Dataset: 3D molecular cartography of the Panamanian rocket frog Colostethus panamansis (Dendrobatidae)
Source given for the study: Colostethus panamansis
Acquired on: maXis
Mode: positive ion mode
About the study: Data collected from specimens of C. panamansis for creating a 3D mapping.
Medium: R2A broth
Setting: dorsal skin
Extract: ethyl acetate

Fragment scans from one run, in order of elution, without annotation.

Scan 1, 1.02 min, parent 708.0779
602.076:100 708.075:65 690.066:42 582.070:32 603.073:19 688.065:16 540.059:14 670.064:11 706.084:10 622.080:9 692.066:9 689.084:9 640.065:7 584.737:6 669.069:6 478.028:6 520.045:6 668.063:5 624.053:5 671.073:5 435.006:5 274.962:4

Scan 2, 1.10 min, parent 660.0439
272.971:100 122.936:40 226.975:37 158.980:32 242.954:31 204.973:27 288.944:23 362.904:18 318.964:12 273.965:12 408.956:12 238.934:11 290.979:10 191.085:10 174.954:10 358.972:10 236.926:9 304.917:9 384.887:9 373.084:9 258.928:9 322.926:9

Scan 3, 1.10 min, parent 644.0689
644.070:100 288.944:26 226.973:21 204.975:13 122.935:11 272.972:10 236.928:9 304.921:9 232.930:9 290.965:8 242.946:7 158.980:6 174.952:6 106.959:5 278.930:5 392.920:5 326.933:4 358.931:4 176.945:3 362.959:3 238.926:3 356.944:3

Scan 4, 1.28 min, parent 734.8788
242.948:100 258.922:65 122.935:32 174.952:17 226.972:17 378.933:17 190.928:16 394.913:12 244.944:11 260.920:10 274.898:9 106.960:9 326.916:9 446.927:9 310.942:7 462.899:6 124.935:5 243.954:5

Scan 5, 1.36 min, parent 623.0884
623.088:100 540.052:88 478.035:27 558.065:26 394.004:22 456.028:21 476.033:17 414.011:14 541.057:12 331.982:12 416.010:10 351.989:7 289.967:7 269.961:6 249.002:6 290.956:6 193.014:6 396.001:6 458.021:5 311.973:5 126.003:4 292.946:4

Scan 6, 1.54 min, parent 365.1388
365.137:100 203.069:11 275.103:3 128.082:2 210.108:2 347.123:2 217.103:2 140.079:2 160.102:1 145.064:1 145.112:1 189.105:1 154.063:1 156.120:1 163.008:1 201.024:1 249.172:1 306.159:1 185.007:1 126.063:1 283.126:1 141.042:1

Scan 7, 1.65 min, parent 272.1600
153.078:100 195.094:96 213.105:89 125.082:21 272.161:19 214.112:12 154.082:11 255.136:9 141.114:8 196.096:8 167.096:6 110.070:6 152.094:5 185.111:4

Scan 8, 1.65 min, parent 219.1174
206.084:100 127.044:56 178.090:29 130.060:29 207.087:15 148.073:12 163.079:12 121.051:12 133.065:11 161.058:9 191.079:9 126.076:8 189.059:8 108.070:8 109.072:8 131.045:7 209.144:7 190.095:7 202.087:7 128.073:6 136.064:6 137.061:6

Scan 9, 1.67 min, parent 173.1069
116.080:100 127.098:19 95.071:7 99.048:6 158.095:5 100.085:5 137.085:5 135.007:5 98.068:5 148.988:4 125.080:4

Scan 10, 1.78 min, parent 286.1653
127.098:100 181.113:38 132.076:34 229.138:27 209.110:22 227.123:17 155.090:13 210.121:10 153.123:7 269.127:7 128.099:7 126.062:6 110.073:6 189.128:6 165.127:5 136.082:5 185.100:5 200.171:5 208.126:5 96.086:5 139.055:5 158.125:5

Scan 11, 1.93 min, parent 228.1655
169.111:100 141.111:49 98.069:33 141.082:18 202.983:17 99.064:15 170.112:15 169.071:12 116.083:12 212.978:12 158.948:10 184.971:10 211.137:9 142.130:7 96.051:7 168.087:6 194.105:6 122.010:6 171.091:5 138.083:5 139.097:5 156.124:5

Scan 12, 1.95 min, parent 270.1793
211.126:100 165.117:35 183.127:25 210.142:24 270.178:21 212.130:14 236.126:10 253.159:8 141.077:7 164.135:7 184.134:7 192.129:4 166.115:4 124.070:4 213.119:4

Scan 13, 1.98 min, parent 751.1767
622.086:100 130.097:88 623.091:15 131.101:7 540.051:6

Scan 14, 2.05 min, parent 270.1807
211.127:100 183.129:32 210.143:29 165.117:22 270.179:21 141.077:13 212.129:11 164.131:7 98.069:7 120.091:6 236.125:5

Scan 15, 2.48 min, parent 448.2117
189.102:100 201.104:16 130.060:15 173.068:13 196.094:10 126.063:10 129.119:9 147.091:9 217.096:9 225.112:9 242.123:8 190.100:8 199.087:7 231.117:7 110.075:7 250.105:7 171.100:7 276.144:7 187.110:7 281.845:7 157.017:7 169.072:7

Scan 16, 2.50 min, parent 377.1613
217.101:100 102.063:64 133.070:59 227.085:36 182.061:36 199.088:25 154.065:24 179.078:19 148.072:17 245.098:15 172.074:14 205.030:13 171.090:12 181.073:11 145.075:11 228.087:11 252.119:11 149.079:10 110.077:10 200.078:10 244.116:10 246.097:10

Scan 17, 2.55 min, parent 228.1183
141.078:100 211.090:37 169.076:19 142.082:9 184.129:5 113.044:5 167.099:5

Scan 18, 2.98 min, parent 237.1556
110.081:100 237.156:33 164.133:20 209.160:17 111.083:11 166.075:8 138.082:5 113.039:5 147.108:5 139.099:4 221.127:4 220.130:4

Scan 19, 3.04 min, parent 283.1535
136.089:100 119.060:20 203.952:12 124.051:12 119.083:8 215.080:7 107.060:7 121.062:7 118.096:6 163.168:6 262.966:6 130.062:6 264.133:6 120.075:6 190.100:6 167.928:6 228.902:6 137.081:6 106.057:5 168.113:5 262.163:5 255.112:5

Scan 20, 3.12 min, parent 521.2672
230.099:100 173.072:66 255.132:43 273.142:31 221.133:28 203.119:27 185.109:21 384.183:18 120.078:16 231.110:16 199.090:16 212.087:15 274.162:14 229.144:13 274.122:12 503.251:12 127.063:11 301.139:10 485.244:10 283.128:9 402.202:9 357.177:9

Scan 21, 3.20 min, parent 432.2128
189.106:100 173.070:24 145.072:14 190.104:11 127.098:7 127.061:7 231.116:6 319.188:5 258.185:5 199.091:5 173.128:5 255.063:4

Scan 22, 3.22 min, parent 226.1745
125.083:100 209.148:78 154.088:23 202.990:20 181.150:17 210.149:16 166.961:15 126.084:14 123.063:9 112.085:9 153.079:9 141.075:9 164.963:7 136.124:7 154.059:7 130.933:7 125.060:7 149.056:6 116.082:6 183.089:6 147.115:6 140.082:5

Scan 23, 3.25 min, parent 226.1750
125.082:100 209.147:79 154.087:34 181.148:19 153.080:11 210.148:11 126.087:9 226.174:7 182.149:5

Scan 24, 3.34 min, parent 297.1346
136.087:100 119.060:11 137.092:11 118.081:5 166.092:5 266.156:4

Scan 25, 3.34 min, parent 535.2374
259.116:100 241.100:85 231.116:65 195.096:39 213.107:31 102.064:22 168.082:22 277.123:19 260.116:19 370.155:18 242.103:14 130.061:12 167.100:9 148.070:8 226.182:8 352.142:8 98.035:6 129.076:6 353.142:6 171.090:6 214.089:6 185.107:5

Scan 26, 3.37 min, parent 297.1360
136.088:100 119.057:14 137.091:10 190.996:7 254.027:6 155.093:6 156.109:6 118.097:6 209.089:5 107.065:5 197.124:5 191.087:5 196.085:5 121.078:4 136.125:4 151.062:4

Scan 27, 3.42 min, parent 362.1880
263.110:100 130.064:40 148.073:33 217.100:25 245.100:19 215.123:17 226.176:16 213.107:15 102.061:13 228.070:11 224.075:11 362.185:11 229.101:10 264.115:10 209.152:10 202.983:10 152.065:10 228.130:9 269.151:9 207.142:8 211.081:8 229.047:8

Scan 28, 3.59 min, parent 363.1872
136.085:100 165.069:99 182.096:56 123.055:40 119.059:25 147.054:17 137.094:16 137.059:14 148.069:14 107.065:10 135.905:9 121.076:9 200.030:9 193.031:8 221.080:8 271.074:8 130.092:7 133.069:7 169.053:7 176.137:7 127.060:7 192.082:7

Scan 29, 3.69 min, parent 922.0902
922.099:100 182.095:15 577.917:9 825.471:8 295.123:7 263.915:7 692.340:7 259.122:7 919.858:6 755.985:6 343.997:6 416.847:6 310.133:6 448.046:6 496.947:5 592.223:5 752.043:5 856.320:5

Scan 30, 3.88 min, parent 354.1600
136.088:100 147.060:12 137.089:11 251.124:10 233.122:8 206.096:8 151.048:6 116.041:6 150.998:6 191.086:6 130.057:6 304.157:6 153.083:6 157.048:5 292.224:5 242.104:5 236.122:5 256.906:5 229.131:5 156.042:5 156.077:5 244.142:5

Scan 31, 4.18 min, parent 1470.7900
392.951:100 490.933:86 294.964:85 196.977:63 588.921:48 686.906:30 784.889:20 882.881:19 980.875:10 394.958:6 198.986:6 688.911:5 481.046:5 686.845:5 491.940:5 590.915:4

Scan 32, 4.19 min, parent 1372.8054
392.947:100 294.964:64 490.934:62 196.979:61 588.922:29 686.897:11 784.893:7 98.993:6 285.065:6 882.871:6 492.940:4 1176.832:4 980.881:4 590.923:4

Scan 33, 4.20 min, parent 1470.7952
392.950:100 294.964:83 490.934:78 196.979:77 588.924:61 686.912:35 784.894:19 882.890:13 1078.847:7 98.996:6 285.079:4

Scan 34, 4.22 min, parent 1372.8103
294.964:100 392.949:99 490.938:90 196.978:81 588.921:43 686.907:27 784.885:12 980.850:8 882.894:7 394.960:6 296.970:5 688.917:4 485.061:4

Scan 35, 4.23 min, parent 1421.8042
294.965:100 196.977:94 588.923:74 392.950:63 490.933:50 686.912:32 784.891:23 251.039:17 349.029:17 882.877:15 447.008:12 154.055:9 980.880:9 98.995:8 153.056:7 544.980:7 394.956:6 196.846:5 1176.848:5 639.862:5 590.947:5 688.914:4

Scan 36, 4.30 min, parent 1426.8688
349.026:100 251.041:83 447.014:80 196.978:54 153.054:52 294.959:25 392.953:22 588.921:20 642.979:19 350.030:14 448.021:13 544.993:13 252.043:13 936.935:12 838.956:12 740.974:12 98.991:10 1034.927:8 490.945:6 1132.909:6 784.894:5 154.054:5

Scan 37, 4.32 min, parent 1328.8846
251.039:100 349.023:99 447.010:85 153.055:43 196.978:31 642.982:19 294.963:18 490.933:15 544.997:13 838.958:10 740.970:9 252.037:7 392.954:7 1034.918:7 350.024:7 588.909:6 641.835:6 448.010:6 936.928:5 742.962:5 501.078:5 449.020:4

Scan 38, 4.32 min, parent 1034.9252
251.040:100 153.054:44 349.025:30 445.865:14 447.007:9 294.959:6 350.026:4 196.977:4

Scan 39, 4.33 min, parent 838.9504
153.053:100 251.040:88 445.867:55 365.895:30 196.982:19 347.884:9 252.046:9 349.028:7 350.884:7 154.054:6 149.040:5 348.887:5 267.923:5 447.864:4 301.208:4 294.971:4

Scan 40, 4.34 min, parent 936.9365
153.055:100 251.040:95 349.024:29 445.862:21 154.058:13 196.979:11 252.041:9

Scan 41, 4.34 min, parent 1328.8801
447.009:100 251.041:87 349.027:73 153.054:37 196.978:20 642.985:20 294.966:18 740.965:17 588.934:12 544.992:11 838.938:11 392.949:11 501.069:7 350.029:6 936.956:6 252.036:5 490.931:5 448.006:4 990.987:4

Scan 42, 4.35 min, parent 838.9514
153.053:100 251.038:72 445.864:41 365.895:15 349.022:11 347.885:9 196.979:7 252.044:6 448.875:4

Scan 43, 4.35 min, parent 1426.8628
447.012:100 251.039:95 349.024:88 196.979:57 153.054:40 642.994:21 294.959:20 740.967:16 544.999:13 448.002:12 838.963:12 350.026:10 490.943:9 392.952:9 686.899:8 1034.954:7 605.960:7 252.045:6 795.034:6 643.978:6 936.932:6 449.013:6

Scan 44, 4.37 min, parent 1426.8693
447.010:100 349.028:85 251.039:80 196.978:60 153.052:44 740.964:29 392.952:29 294.966:27 642.985:19 936.946:15 544.996:14 838.935:13 686.909:11 490.941:8 252.039:8 588.925:8 351.027:8 784.897:8 98.992:7 448.026:6 882.866:6 980.879:6

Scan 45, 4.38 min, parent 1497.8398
294.961:100 196.979:89 251.040:50 447.004:39 392.946:34 153.054:33 349.028:32 588.918:26 686.908:22 642.968:20 1034.920:18 252.043:17 838.945:17 490.939:15 784.902:14 882.856:13 936.928:12 740.988:12 740.958:11 544.990:11 98.996:10 1132.901:10

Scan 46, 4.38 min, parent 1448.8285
196.979:100 251.040:81 294.967:71 447.004:53 392.950:52 349.023:52 490.940:37 838.965:27 153.055:24 588.915:21 1034.942:19 740.964:18 686.899:18 98.992:17 252.041:17 449.019:15 545.021:15 642.989:13 936.929:10 1132.928:10 882.893:10 708.921:9

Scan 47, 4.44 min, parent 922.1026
922.096:100 430.903:43 350.924:16 448.908:5 142.138:5 240.989:4 283.113:4 514.855:3 350.888:3 436.877:3 124.005:3 234.919:3 354.911:3 741.671:3 416.891:3 434.132:3 236.937:3 251.032:3 666.282:3

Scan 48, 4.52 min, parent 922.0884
922.092:100 430.904:47 350.921:28 234.948:12 448.911:11 185.110:9 332.915:9 531.990:7 434.003:6 138.961:6 329.185:6 320.971:6 251.052:5 528.901:5 445.883:5 532.971:5 368.936:5 627.820:4 628.321:4 332.661:4 216.889:4 428.073:4

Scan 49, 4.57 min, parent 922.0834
922.089:100 350.931:30 430.902:25 434.000:8 234.935:6 528.880:6 332.929:5 360.681:5 448.920:4 136.952:4 445.844:4 234.907:4 531.237:4 130.055:4 480.204:3 452.903:3 434.758:3 432.911:3 530.902:3 340.058:3

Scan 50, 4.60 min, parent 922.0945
922.093:100 430.901:34 350.929:19 338.937:8 448.900:6 445.867:6 448.936:5 352.926:5 528.875:4 532.016:4 332.931:4 218.969:4 534.870:4 236.938:4 270.183:4 430.827:3 432.957:3 626.171:3 270.968:3

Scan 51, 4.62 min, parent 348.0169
153.055:100 190.979:20 252.952:11 270.945:11 172.965:10 154.039:9 208.990:8 234.929:7 175.137:7 206.102:7 263.235:7 136.948:7 120.976:6 178.100:6 217.148:6 173.051:6 136.025:5 158.077:5 191.098:5 250.064:5 172.944:5 154.956:5

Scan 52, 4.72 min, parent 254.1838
195.130:100 167.132:51 125.080:26 254.186:24 194.147:19 196.135:19 220.137:11 98.070:9 237.158:7 112.093:5 168.135:5

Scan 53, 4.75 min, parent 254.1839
195.131:100 167.134:59 194.147:39 125.080:22 254.185:14 98.066:13 196.130:12 166.150:7 168.142:5

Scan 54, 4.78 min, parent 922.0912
922.089:100 430.902:17 445.866:17 350.931:14 332.912:9 365.899:8 566.015:5 416.900:4 330.200:4 347.883:4 351.031:4 527.196:4 534.291:4 399.926:4 534.860:4 554.021:3 730.366:3 218.951:3 237.070:3 196.980:3 428.079:3 529.295:3

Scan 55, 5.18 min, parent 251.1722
110.081:100 178.149:63 251.175:35 179.152:20 235.146:11 95.070:11 111.091:10 234.139:10 190.156:9 224.173:8 167.135:8 223.173:8 133.070:7 119.061:7 136.946:6 169.115:6 203.925:6 151.126:6 205.171:6 136.105:6 166.074:6 107.081:6

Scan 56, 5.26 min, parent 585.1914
225.037:100 127.050:100 243.049:28 207.025:23 98.997:15 558.069:15 405.120:15 559.069:10 476.034:8 491.211:8 469.128:8 394.118:8 398.204:7 128.055:7 282.132:7 142.953:7 226.038:7 100.977:6 117.002:6 410.095:6 418.932:6 254.165:6

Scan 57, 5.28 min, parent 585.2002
127.050:100 225.036:73 98.992:40 243.050:34 207.024:32 558.072:21 109.036:18 127.099:13 405.120:11 261.052:8 393.996:7 317.024:7 393.008:6 99.054:6 100.998:6 331.990:6 229.143:6 352.002:6 413.062:6 115.132:6 198.108:6 390.281:6

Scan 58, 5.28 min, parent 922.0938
922.097:100 185.115:12 405.116:10 226.016:9 793.093:9 729.279:8 622.089:8 629.161:7 385.063:7 538.943:7 442.020:7 491.174:7 861.141:6 358.914:6 568.690:6 627.125:6 428.907:6 788.340:6 530.109:6 161.144:6 243.041:6 425.024:6

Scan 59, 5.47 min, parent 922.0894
922.090:100 405.118:11 519.166:10 622.090:9 445.250:8 261.063:8 142.950:7 751.131:7 263.023:7 315.990:7 214.007:7 529.528:7 281.038:6 674.148:6 500.858:6 219.018:5 616.008:5 642.207:5 560.442:5 847.084:5

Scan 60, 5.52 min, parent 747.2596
225.035:100 243.047:55 127.050:36 405.119:31 98.992:15 171.024:14 207.019:10 195.019:7 128.082:7 244.057:7 423.956:5 440.528:5 128.023:5 439.400:5 269.026:4 106.081:4 322.860:4 163.072:4 251.174:4 337.133:4
